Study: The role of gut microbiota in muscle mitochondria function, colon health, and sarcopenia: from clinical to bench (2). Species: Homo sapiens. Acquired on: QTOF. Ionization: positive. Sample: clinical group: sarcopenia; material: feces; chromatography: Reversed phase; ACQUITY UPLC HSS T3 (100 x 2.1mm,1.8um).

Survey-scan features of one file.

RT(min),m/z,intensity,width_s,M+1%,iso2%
0.93,131.010,3.2e2,3,-,-
0.94,351.976,1.2e3,7,33,-
0.94,51.477,8.0e2,10,-,-
0.94,150.058,3.9e2,6,-,-
0.94,75.481,3.5e2,4,-,-
0.94,243.997,3.3e2,4,-,-
0.94,99.992,3.0e2,7,-,-
0.95,144.102,1.6e3,3,-,-
0.95,98.993,1.2e3,11,-,-
0.95,179.964,8.9e2,8,-,-
0.95,98.496,7.1e2,11,-,-
0.95,285.108,5.1e2,3,-,-
0.95,91.481,3.9e2,8,-,-
0.95,230.959,3.9e2,7,-,-
0.95,409.963,3.5e2,6,-,-
0.96,240.123,1.4e3,2,-,-
0.96,124.039,1.4e3,5,-,-
0.96,241.999,1.4e3,6,-,-
0.96,378.174,1.1e3,3,-,-
0.96,273.145,6.8e2,4,-,-
0.96,137.045,5.3e2,9,-,-
0.96,124.076,4.5e2,2,-,-
0.96,259.129,4.4e2,3,-,-
0.96,217.118,4.2e2,2,-,-
0.96,219.135,4.1e2,3,-,-
0.96,151.086,3.7e2,2,-,-
0.96,396.185,2.9e2,2,-,-
0.96,198.113,2.9e2,2,-,-
0.96,202.144,1.6e3,3,-,-
0.96,170.081,1.4e3,2,-,-
0.96,218.139,1.1e3,3,-,-
0.96,212.128,1.1e3,3,-,-
0.96,257.150,9.1e2,3,-,-
0.96,251.150,7.5e2,2,-,-
0.96,200.091,7.1e2,3,-,-
0.96,139.091,6.6e2,3,-,-
0.96,360.165,5.2e2,2,-,-
0.96,225.123,5.1e2,2,-,-
0.96,231.134,5.0e2,2,-,-
0.96,214.108,4.7e2,2,-,-
